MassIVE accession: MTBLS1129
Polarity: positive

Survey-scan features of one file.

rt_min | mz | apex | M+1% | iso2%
0.36 | 362.006 | 5.0e3 | - | -
0.36 | 305.004 | 4.9e3 | - | -
0.36 | 326.014 | 4.5e3 | - | -
0.36 | 311.984 | 4.4e3 | - | -
0.36 | 345.128 | 3.9e3 | - | -
0.36 | 339.020 | 3.2e3 | - | -
0.36 | 409.905 | 2.8e3 | - | -
0.36 | 357.058 | 2.8e3 | - | -
0.36 | 291.131 | 2.7e3 | - | -
0.36 | 195.003 | 2.7e3 | - | -
0.36 | 489.120 | 1.7e4 | 14 | -
0.36 | 511.101 | 1.4e4 | 31 | -
0.36 | 324.050 | 1.2e4 | - | -
0.36 | 126.022 | 9.9e3 | - | -
0.36 | 257.007 | 9.6e3 | - | -
0.36 | 84.044 | 7.7e3 | - | -
0.36 | 253.014 | 5.4e3 | - | -
0.36 | 142.949 | 3.1e3 | - | -
0.36 | 423.068 | 2.3e3 | - | -
0.37 | 114.067 | 8.9e3 | - | -
0.37 | 647.126 | 6.5e3 | - | -
0.37 | 485.069 | 3.3e3 | - | -
0.37 | 594.230 | 2.9e3 | - | -
0.37 | 674.166 | 2.5e3 | - | -
0.37 | 663.099 | 2.4e3 | - | -
0.37 | 227.223 | 1.8e4 | - | -
0.37 | 269.237 | 1.1e4 | - | -
0.37 | 471.063 | 8.7e3 | - | -
0.37 | 527.399 | 8.2e3 | - | -
0.37 | 136.048 | 4.7e3 | - | -
0.37 | 585.127 | 4.3e3 | - | -
0.37 | 493.044 | 3.8e3 | - | -
0.37 | 451.076 | 3.5e3 | - | -
0.37 | 809.175 | 3.4e3 | - | -
0.37 | 354.078 | 2.9e3 | - | -
0.37 | 100.076 | 2.5e3 | - | -
0.38 | 146.117 | 1.8e4 | - | -
0.38 | 244.082 | 1.5e4 | - | -
0.38 | 332.099 | 1.3e4 | 11 | -
0.38 | 90.055 | 1.3e4 | - | -
